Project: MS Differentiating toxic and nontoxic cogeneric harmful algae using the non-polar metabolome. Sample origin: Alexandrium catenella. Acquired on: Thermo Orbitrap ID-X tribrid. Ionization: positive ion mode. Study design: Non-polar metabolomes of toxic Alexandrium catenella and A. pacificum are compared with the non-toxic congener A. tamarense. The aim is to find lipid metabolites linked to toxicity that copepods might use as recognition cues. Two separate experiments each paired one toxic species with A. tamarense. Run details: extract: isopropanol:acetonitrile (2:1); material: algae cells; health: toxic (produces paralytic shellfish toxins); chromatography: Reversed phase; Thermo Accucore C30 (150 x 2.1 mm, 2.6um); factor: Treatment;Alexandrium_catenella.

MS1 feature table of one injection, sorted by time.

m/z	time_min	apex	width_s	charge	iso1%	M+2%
910.749	6.88	1.6e6	3	1	61	-
870.661	6.88	1.2e6	4	-	-	-
1851.349	6.88	9.1e5	3	1	152	107
1614.103	6.88	6.1e5	4	-	-	-
938.780	6.88	4.0e5	9	-	-	-
1749.303	6.89	3.2e6	3	1	125	66
859.658	6.89	1.7e6	4	-	-	-
874.692	6.89	1.4e6	4	-	-	-
946.692	6.89	1.2e6	3	1	58	-
922.692	6.89	1.2e6	4	-	-	-
173.449	6.89	9.9e5	3	-	-	-
844.645	6.89	7.9e5	3	-	-	-
1097.806	6.89	6.4e5	4	-	-	-
868.703	6.89	5.6e5	4	-	-	-
906.591	6.89	4.2e5	4	-	-	-
896.792	6.89	4.2e5	3	-	-	-
888.708	6.90	3.3e6	3	1	61	20
876.729	6.90	3.2e6	3	1	50	-
995.774	6.90	2.4e6	4	-	-	-
842.686	6.90	1.8e6	3	1	56	-
850.713	6.90	1.3e6	3	1	65	-
923.696	6.90	1.2e6	3	-	-	-
1754.259	6.90	1.2e6	3	1	109	79
846.660	6.90	8.7e5	4	-	-	-
991.758	6.90	8.0e5	4	-	-	-
853.574	6.90	7.8e5	4	1	55	-
816.672	6.90	6.1e5	2	-	-	-
1026.812	6.90	4.9e5	4	-	-	-
831.692	6.90	4.2e5	4	-	-	-
955.622	6.90	4.1e5	4	-	-	-
826.714	6.91	2.7e6	3	1	49	16
1652.212	6.91	2.2e6	3	1	129	72
820.646	6.91	1.6e6	3	1	46	17
541.425	6.91	1.1e6	3	-	-	-
873.672	6.91	1.1e6	3	1	44	-
1078.864	6.91	8.5e5	8	1	94	-
864.729	6.91	6.0e5	5	-	-	-
928.797	6.91	5.6e5	2	-	-	-
946.806	6.91	4.8e5	3	-	-	-
926.781	6.91	4.2e5	4	1	55	-
962.767	6.91	4.1e5	3	-	-	-
928.739	6.91	2.4e6	3	1	62	-
1064.849	6.91	1.8e6	4	1	89	-
890.745	6.91	1.8e6	3	1	59	14
978.812	6.91	1.6e6	3	1	61	22
960.823	6.91	1.3e6	3	1	52	-
942.755	6.91	1.3e6	3	1	80	-
914.745	6.91	1.1e6	3	-	-	-
1096.802	6.91	1.1e6	4	-	-	-
808.645	6.91	9.5e5	3	1	55	-
875.696	6.91	8.7e5	3	-	-	-
1003.771	6.91	8.0e5	5	-	-	-
770.630	6.91	7.3e5	4	-	-	-
993.831	6.91	6.7e5	3	-	-	-
1673.272	6.91	6.6e5	3	1	114	-
913.690	6.91	6.5e5	3	1	92	-
960.765	6.91	6.4e5	5	-	-	-
905.588	6.91	5.8e5	4	-	-	-
831.670	6.91	5.5e5	3	-	-	-
650.692	6.91	5.2e5	6	-	-	-
862.139	6.91	5.0e5	8	-	-	-
881.684	6.91	4.4e5	4	-	-	-
974.838	6.91	4.3e5	3	-	-	-
464.373	6.91	4.0e5	20	-	-	-
361.222	6.91	4.0e5	13	-	-	-
1010.781	6.92	2.4e6	6	1	71	-
1166.865	6.92	2.3e6	3	1	85	36
1172.906	6.92	1.2e6	3	1	74	-
954.718	6.92	8.6e5	3	1	73	-
992.828	6.92	6.0e5	4	-	-	-
1052.792	6.92	5.5e5	7	1	64	-
1183.892	6.92	5.2e5	3	-	-	-
1371.031	6.92	5.2e5	4	1	105	-
932.792	6.92	5.1e5	3	-	-	-
1203.920	6.92	4.1e5	3	-	-	-
873.718	6.92	3.9e5	3	-	-	-
932.734	6.93	1.2e6	5	1	63	-
863.616	6.93	8.2e5	4	-	-	-
989.721	6.93	6.8e5	9	1	81	-
934.750	6.94	7.6e5	4	-	-	-
1010.838	6.94	6.4e5	7	1	75	-
915.648	6.94	6.3e5	3	1	72	-
1214.863	6.94	4.6e5	4	1	110	-
929.190	6.94	3.8e5	2	-	-	-
680.480	6.94	3.8e5	3	-	-	-
1192.881	6.95	4.2e6	3	1	77	32
889.632	6.95	3.2e6	4	1	63	17
982.750	6.95	2.6e6	5	1	78	-
931.700	6.95	2.6e6	6	1	84	17
905.684	6.95	1.3e6	4	1	60	24
860.734	6.95	1.1e6	4	1	53	-
780.629	6.95	1.0e6	4	1	61	-
1210.911	6.95	1.0e6	2	-	-	-
980.770	6.95	8.7e5	5	1	77	-
1178.917	6.95	8.2e5	3	1	65	-
1209.908	6.95	8.1e5	3	-	-	-
1292.385	6.95	6.7e5	2	1	75	91
987.705	6.95	5.5e5	3	1	50	-
1003.779	6.95	4.5e5	13	-	-	-
1002.772	6.95	3.9e5	7	-	-	-
1478.091	6.95	3.9e5	2	1	131	-
954.755	6.96	4.3e6	3	1	81	23
968.770	6.96	3.1e6	3	1	70	27
794.687	6.96	1.7e6	3	1	44	-
1008.765	6.96	1.2e6	5	-	-	-
996.823	6.96	1.0e6	6	1	72	-
972.707	6.96	8.7e5	3	1	50	-
1052.828	6.96	7.2e5	6	1	80	-
796.645	6.96	7.0e5	4	-	-	-
553.441	6.96	6.9e5	4	-	-	-
994.786	6.96	6.8e5	2	1	64	-
768.672	6.96	5.8e5	4	-	-	-
1078.844	6.96	4.8e5	6	1	71	-
1012.787	6.96	4.6e5	8	-	-	-
970.807	6.96	4.4e5	9	-	-	-
1017.774	6.96	4.2e5	3	-	-	-
1067.848	6.96	4.1e5	5	-	-	-
1044.802	6.97	4.1e6	3	1	76	34
988.739	6.97	2.8e6	4	-	-	-
948.708	6.97	1.1e6	3	1	74	29
976.818	6.97	9.4e5	4	1	83	-
840.729	6.97	8.6e5	4	1	64	-
1095.324	6.97	8.4e5	3	1	81	74
810.719	6.97	7.2e5	3	-	-	-
1271.001	6.97	6.0e5	4	1	100	-
769.675	6.97	4.9e5	2	-	-	-
1108.324	6.97	4.7e5	3	1	60	-
852.729	6.97	4.2e5	10	-	-	-
1107.324	6.97	4.2e5	3	-	-	-
1903.381	6.97	3.9e5	2	1	174	-
978.833	6.98	4.2e6	4	1	62	23
946.771	6.98	3.0e6	3	1	43	-
1016.849	6.98	1.8e6	4	1	82	34
1030.865	6.98	1.2e6	4	1	73	-
1313.048	6.98	8.7e5	3	1	111	47
1777.333	6.98	5.6e5	4	1	152	106
1782.290	6.98	5.5e5	3	1	136	75
1082.328	6.98	4.4e5	3	-	-	-
951.726	6.98	3.9e5	3	-	-	-
1154.917	6.98	3.8e5	5	-	-	-
1081.308	6.99	3.4e6	4	1	93	73
925.711	6.99	1.8e6	4	1	69	20
948.786	6.99	1.4e6	3	1	60	27
896.677	6.99	6.2e5	4	1	74	-
1651.287	6.99	5.8e5	3	1	160	95
855.590	6.99	5.3e5	3	-	-	-
797.649	6.99	4.9e5	4	-	-	-
1658.251	6.99	4.9e5	2	-	-	-
877.711	6.99	4.6e5	3	-	-	-
862.692	7.00	3.7e6	3	1	65	-
1218.948	7.00	2.5e6	4	1	94	35
878.745	7.00	1.2e6	6	-	-	-
822.661	7.00	9.6e5	4	-	-	-
886.741	7.00	8.0e5	6	-	-	-
1373.069	7.00	5.4e5	3	1	76	-
900.698	7.00	4.0e5	7	-	-	-
846.661	7.01	8.5e5	5	1	73	-
889.689	7.01	7.8e5	3	-	-	-
868.703	7.01	7.6e5	5	1	71	-
930.752	7.01	5.9e5	8	-	-	-
891.727	7.01	4.3e5	3	-	-	-
979.779	7.01	4.1e5	15	-	-	-
796.682	7.02	2.6e6	4	1	56	12
872.677	7.02	1.5e6	5	-	-	-
712.588	7.02	1.4e6	3	1	50	-
915.705	7.02	1.2e6	8	1	75	33
758.630	7.02	1.2e6	3	1	42	-
904.761	7.02	9.6e5	3	1	46	-
863.616	7.02	7.9e5	2	1	63	-
493.408	7.02	5.7e5	13	-	-	-
836.734	7.02	4.2e5	7	1	64	-
813.658	7.02	4.0e5	3	-	-	-
782.666	7.02	2.9e6	3	1	56	17
884.734	7.02	2.6e6	6	1	62	-
941.663	7.02	2.0e6	6	1	59	24
808.703	7.02	1.8e6	4	1	58	17
942.755	7.02	1.2e6	4	1	63	-
878.781	7.02	1.1e6	3	1	70	-
892.703	7.02	8.2e5	3	-	-	-
892.797	7.02	5.4e5	5	-	-	-
929.801	7.02	4.8e5	3	-	-	-
1428.075	7.02	4.3e5	4	-	-	-
1020.801	7.03	2.1e6	3	1	87	-
952.760	7.03	1.4e6	12	1	68	-
928.760	7.03	1.2e6	7	1	59	-
959.731	7.03	1.2e6	4	1	67	25
928.739	7.03	1.0e6	4	1	83	-
966.812	7.03	9.0e5	4	1	67	-
1158.818	7.03	7.6e5	3	1	83	-
980.826	7.03	6.5e5	4	-	-	-
903.747	7.03	5.7e5	3	-	-	-
978.776	7.03	5.6e5	8	-	-	-
928.797	7.03	5.0e5	6	-	-	-
1006.786	7.04	3.9e6	4	1	72	24
888.699	7.04	3.1e6	4	1	21	-
980.792	7.04	2.8e6	4	1	87	41
1024.854	7.04	8.0e5	4	1	69	-
924.708	7.04	6.3e5	4	-	-	-
997.805	7.04	5.9e5	3	-	-	-
985.747	7.04	5.0e5	4	-	-	-
1907.407	7.04	4.8e5	3	1	73	-
942.812	7.04	4.3e5	3	-	-	-
1038.870	7.04	4.1e5	3	1	88	-
1014.754	7.05	4.3e6	4	1	87	35
882.718	7.05	3.0e6	4	1	70	-
952.797	7.05	1.6e6	4	1	73	21
898.692	7.05	1.6e6	4	1	80	-
871.574	7.05	1.6e6	3	-	-	-
1955.413	7.05	1.1e6	2	1	161	-
918.776	7.05	8.7e5	3	-	-	-
1042.786	7.05	8.7e5	4	1	70	-
1511.152	7.05	7.2e5	4	1	108	-
854.724	7.05	6.4e5	3	1	57	-
958.777	7.05	6.1e5	3	-	-	-
942.703	7.05	5.3e5	5	2	99	-
862.749	7.05	5.3e5	4	-	-	-
1366.403	7.05	5.1e5	3	1	122	-
1398.937	7.05	4.6e5	4	1	110	-
1028.770	7.05	4.3e5	3	1	76	-
1019.790	7.05	3.9e5	4	-	-	-
1960.368	7.05	3.8e5	2	1	99	90
908.734	7.06	3.9e6	4	1	66	-
974.724	7.06	3.7e6	3	1	59	22
967.679	7.06	3.0e6	4	1	61	26
978.813	7.06	2.3e6	3	1	70	-
1606.153	7.06	2.2e6	3	1	90	60
918.718	7.06	1.0e6	4	1	66	-
1931.412	7.06	9.2e5	3	1	149	-
919.780	7.06	8.7e5	3	-	-	-
1103.773	7.06	8.2e5	3	1	69	-
1200.959	7.06	7.9e5	4	1	95	-
1829.365	7.06	7.4e5	4	1	114	86
902.745	7.06	6.5e5	5	-	-	-
996.750	7.06	6.2e5	5	1	47	-
988.853	7.06	6.0e5	4	-	-	-
981.831	7.06	5.6e5	7	-	-	-
834.719	7.06	4.6e5	3	-	-	-
1937.372	7.06	4.6e5	3	1	91	-
1224.865	7.07	3.4e6	4	1	93	41
1124.834	7.07	3.4e6	4	1	60	27
992.827	7.07	9.1e5	4	1	85	-
1835.325	7.07	7.7e5	2	1	61	-
1250.881	7.07	6.9e5	4	1	97	46
944.735	7.07	6.0e5	4	1	86	-
1806.369	7.07	5.8e5	4	1	70	-
860.734	7.07	5.8e5	6	-	-	-
784.645	7.08	3.9e6	3	1	56	13
1379.106	7.08	9.5e5	4	1	75	43
921.774	7.08	7.4e5	3	-	-	-
1493.153	7.08	7.3e5	2	1	52	-
1399.063	7.08	6.0e5	4	1	103	-
888.765	7.08	3.9e5	5	-	-	-
1002.776	7.08	3.8e5	7	-	-	-
804.672	7.09	8.8e5	3	-	-	-
623.681	7.09	8.3e5	4	-	-	-
958.807	7.09	7.6e5	4	-	-	-
1169.342	7.09	6.4e5	3	1	93	-
823.665	7.09	5.1e5	3	-	-	-
1156.347	7.09	3.9e5	4	-	-	-
1155.327	7.10	2.4e6	4	1	110	81
938.777	7.10	1.5e6	8	-	-	-
810.661	7.10	7.2e5	6	1	78	-
1232.885	7.10	6.2e5	6	1	90	-
902.745	7.10	4.2e5	3	-	-	-
810.697	7.10	4.2e5	7	-	-	-
1200.938	7.11	4.5e6	3	1	72	39
1008.801	7.11	1.7e6	2	-	-	-
536.577	7.11	1.3e6	6	1	40	-
964.797	7.11	9.2e5	4	1	52	-
888.729	7.11	9.1e5	3	1	60	-
1171.341	7.11	7.8e5	3	1	47	-
760.645	7.11	7.8e5	3	1	64	-
1081.826	7.11	6.0e5	4	-	-	-
972.823	7.11	4.8e5	4	1	71	-
1017.694	7.12	2.3e6	2	1	73	22
943.679	7.12	2.1e6	2	1	83	33
966.755	7.12	1.8e6	2	1	49	-
990.797	7.12	1.3e6	3	1	67	27
1041.774	7.12	1.2e6	2	-	-	-
1040.770	7.12	1.1e6	3	-	-	-
647.559	7.12	9.8e5	2	-	-	-
914.173	7.12	8.7e5	3	-	-	-
832.739	7.12	6.0e5	3	-	-	-
959.811	7.12	5.3e5	3	-	-	-
950.723	7.12	5.2e5	3	1	79	-
932.792	7.12	4.4e5	4	1	89	-
734.630	7.12	3.9e5	3	-	-	-
1008.802	7.13	4.1e6	2	1	75	26
1082.817	7.13	3.0e6	3	1	84	-
885.716	7.13	2.4e6	2	-	-	-
1096.833	7.13	2.2e6	3	1	56	-
642.603	7.13	2.2e6	3	1	35	-
1022.817	7.13	2.2e6	3	1	92	-
904.760	7.13	2.0e6	3	1	67	106
993.694	7.13	1.8e6	2	1	71	-
859.700	7.13	1.3e6	3	-	-	-
1393.121	7.13	1.1e6	4	1	90	74
878.745	7.13	1.0e6	3	1	71	-
565.603	7.13	8.4e5	2	-	-	-
841.632	7.13	7.9e5	5	1	62	-
996.802	7.13	6.4e5	2	1	71	-
909.716	7.13	5.8e5	2	-	-	-
652.708	7.13	5.0e5	2	-	-	-
458.420	7.13	4.9e5	24	-	-	-
1519.158	7.13	4.2e5	2	1	63	-
1058.817	7.13	3.3e6	3	1	85	28
1072.833	7.13	2.4e6	2	-	-	-
950.838	7.13	1.6e6	2	1	51	-
920.770	7.13	1.3e6	3	-	-	-
1018.864	7.13	1.2e6	6	1	87	-
982.786	7.13	8.8e5	7	1	96	-
924.708	7.13	8.1e5	3	-	-	-
1080.823	7.13	7.8e5	8	-	-	-
1374.937	7.13	7.5e5	2	1	96	-
1442.421	7.13	7.2e5	3	-	-	-
1032.880	7.13	7.0e5	6	1	98	-
924.823	7.13	6.9e5	3	-	-	-
964.854	7.13	5.9e5	2	-	-	-
1342.082	7.13	5.8e5	3	-	-	-
917.663	7.13	4.4e5	3	1	87	-
1007.847	7.14	6.7e5	7	-	-	-
947.776	7.14	6.2e5	2	-	-	-
1807.381	7.14	5.7e5	2	-	-	-
1831.379	7.14	5.7e5	2	1	135	-
908.792	7.14	5.2e5	6	-	-	-
1299.032	7.15	1.4e6	4	1	62	-
891.706	7.15	1.0e6	4	-	-	-
1782.369	7.15	9.0e5	4	1	106	-
1182.948	7.15	8.3e5	4	1	85	-
1056.820	7.15	6.0e5	6	-	-	-
1441.423	7.15	4.1e5	2	-	-	-
948.786	7.16	3.6e6	4	1	63	25
1857.396	7.16	1.2e6	6	1	152	-
569.456	7.16	1.1e6	3	1	46	-
901.702	7.16	9.2e5	4	1	88	-
1809.390	7.16	8.4e5	7	-	-	-
1341.079	7.16	7.9e5	4	-	-	-
1851.307	7.16	6.2e5	7	-	-	-
879.231	7.16	5.3e5	4	-	-	-
927.719	7.17	2.0e6	4	1	71	-
942.776	7.17	1.3e6	3	1	75	-
595.472	7.17	1.2e6	4	-	-	-
1798.422	7.17	9.8e5	5	-	-	-
875.696	7.18	4.2e6	3	1	25	-
962.781	7.18	3.6e6	4	1	61	-
1760.306	7.18	3.0e6	4	1	112	56
916.729	7.18	2.5e6	5	-	-	-
798.661	7.18	2.0e6	4	1	48	-
173.449	7.18	2.0e6	5	-	-	-
848.677	7.18	1.6e6	3	1	49	-
929.742	7.18	1.3e6	3	-	-	-
1024.854	7.18	1.3e6	4	-	-	-
982.749	7.18	1.2e6	5	1	57	-
968.791	7.18	1.1e6	3	-	-	-
1781.364	7.18	1.0e6	3	-	-	-
596.475	7.18	8.7e5	3	-	-	-
902.723	7.18	8.1e5	5	1	66	-
894.248	7.18	7.7e5	4	-	-	-
1708.274	7.18	5.1e5	4	-	-	-
869.665	7.18	5.0e5	3	-	-	-
1734.290	7.19	1.8e6	4	1	157	76
867.639	7.19	1.6e6	3	-	-	-
928.739	7.19	1.1e6	5	-	-	-
173.448	7.20	1.9e6	6	-	-	-
838.750	7.20	1.6e6	3	1	78	-
1006.843	7.20	1.3e6	4	-	-	-
1808.384	7.20	9.8e5	6	-	-	-
907.621	7.20	8.5e5	6	1	80	-
985.747	7.20	6.9e5	2	-	-	-
907.778	7.20	5.1e5	8	-	-	-
1229.345	7.21	3.3e6	3	1	117	103
864.765	7.21	3.0e6	3	1	64	29
1034.817	7.21	2.2e6	3	1	75	23
1883.413	7.21	1.4e6	2	1	151	105
1025.857	7.21	1.2e6	3	-	-	-
1006.807	7.21	6.8e5	7	-	-	-
869.720	7.21	6.5e5	5	-	-	-
1889.373	7.21	5.9e5	2	-	-	-
1835.404	7.21	5.5e5	2	-	-	-
1038.870	7.21	5.4e5	7	-	-	-
760.645	7.21	3.9e5	3	-	-	-
959.731	7.22	2.2e6	6	1	85	36
1008.802	7.22	2.0e6	3	1	64	-
1022.817	7.22	1.4e6	3	1	57	-
1048.833	7.22	1.3e6	3	1	83	-
969.694	7.22	1.1e6	3	-	-	-
1243.361	7.22	8.3e5	3	1	83	-
1419.126	7.22	8.2e5	3	1	138	-
933.716	7.22	7.4e5	4	-	-	-
1042.786	7.23	3.0e6	3	1	83	23
922.771	7.23	2.2e6	4	1	61	-
922.786	7.23	1.8e6	4	-	-	-
992.849	7.23	1.6e6	3	1	53	-
913.769	7.23	1.6e6	8	-	-	-
824.677	7.23	1.4e6	8	1	70	17
943.736	7.23	1.0e6	7	-	-	-
943.679	7.23	8.4e5	3	1	56	-
1007.868	7.23	7.1e5	2	-	-	-
1006.865	7.23	6.4e5	4	-	-	-
1009.861	7.23	5.1e5	8	-	-	-
